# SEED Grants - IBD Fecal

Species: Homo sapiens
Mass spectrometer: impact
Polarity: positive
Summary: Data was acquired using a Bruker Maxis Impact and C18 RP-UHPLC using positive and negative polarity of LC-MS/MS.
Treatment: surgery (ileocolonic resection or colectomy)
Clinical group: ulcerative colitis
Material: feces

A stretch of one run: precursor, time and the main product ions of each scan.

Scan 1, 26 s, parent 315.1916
315.189 [999]
255.171 [624]
245.113 [263]
185.093 [204]
254.162 [192]
184.083 [151]
149.069 [113]
183.078 [95]
167.081 [77]
197.094 [73]
152.057 [64]
256.175 [61]
84.083 [54]
110.072 [54]
179.084 [54]
199.114 [53]
125.068 [50]
124.061 [48]
226.175 [47]
129.101 [46]

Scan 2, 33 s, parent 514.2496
276.144 [999]
258.134 [416]
230.140 [341]
277.148 [156]
132.102 [106]
248.149 [76]
212.126 [75]
210.112 [64]
144.101 [58]
143.069 [53]
127.040 [51]
161.066 [47]
99.041 [40]
259.137 [38]
240.123 [37]

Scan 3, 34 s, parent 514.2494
276.143 [999]
230.139 [463]
258.133 [373]
277.148 [103]
259.139 [87]
143.069 [80]
144.102 [76]
161.066 [70]
212.129 [69]
132.103 [63]
97.030 [60]
231.141 [55]
248.147 [54]
210.116 [50]
127.040 [40]
496.239 [39]
451.235 [34]

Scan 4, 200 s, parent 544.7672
535.761 [999]
536.264 [570]
536.766 [246]
430.326 [117]
136.075 [78]
457.200 [72]

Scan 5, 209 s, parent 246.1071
238.088 [999]
227.090 [688]
154.063 [649]
212.080 [593]
225.081 [510]
225.112 [501]
210.103 [459]
134.069 [450]
213.083 [380]
239.089 [368]
184.087 [355]
224.076 [329]

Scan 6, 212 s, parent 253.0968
154.060 [999]
223.088 [924]
209.071 [842]
136.051 [749]
100.099 [379]
226.084 [379]
197.081 [331]
239.056 [292]
239.093 [234]
224.082 [198]
164.081 [176]

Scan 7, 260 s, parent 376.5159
345.060 [999]
346.061 [170]
327.052 [81]
330.035 [77]
299.057 [72]
360.085 [72]
347.064 [68]
361.086 [54]
317.066 [36]

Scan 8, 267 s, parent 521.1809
311.151 [999]
393.123 [461]
377.128 [342]
283.120 [250]
344.147 [198]
503.176 [189]
475.179 [175]
312.155 [145]
457.167 [138]
378.133 [79]
463.175 [76]
435.180 [74]
394.125 [65]
284.121 [60]
504.177 [49]
476.181 [47]
404.140 [46]
299.108 [43]
345.145 [39]
395.121 [37]
458.167 [34]
379.122 [34]

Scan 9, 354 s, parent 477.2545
449.257 [999]
431.247 [371]
450.259 [300]
413.236 [201]
432.250 [127]
467.268 [120]
414.242 [63]
395.233 [61]
451.267 [57]
433.254 [35]
435.242 [25]

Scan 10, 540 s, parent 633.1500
633.147 [999]
184.889 [52]
223.064 [52]
355.070 [51]

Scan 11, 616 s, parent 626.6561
623.033 [999]
624.034 [674]
541.009 [147]
625.040 [73]
559.023 [69]
622.029 [60]
542.013 [59]
477.992 [54]
478.986 [50]
190.901 [47]
540.007 [31]
393.970 [31]
416.975 [29]
456.991 [29]
560.020 [28]
476.996 [26]
394.974 [26]
415.976 [25]
479.998 [24]
290.933 [21]

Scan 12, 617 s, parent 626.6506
623.031 [999]
624.033 [672]
541.007 [184]
625.036 [113]
559.021 [64]
622.034 [60]
478.990 [57]
477.994 [48]
190.901 [41]
540.007 [38]
456.990 [36]
542.008 [32]
560.021 [30]
413.978 [27]
414.976 [27]
476.993 [27]
475.988 [25]
455.988 [25]
331.963 [24]
393.969 [23]
415.974 [22]
394.973 [22]

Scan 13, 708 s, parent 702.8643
226.951 [999]
158.964 [249]
90.978 [148]
294.936 [133]
362.922 [84]
317.872 [59]
156.987 [56]
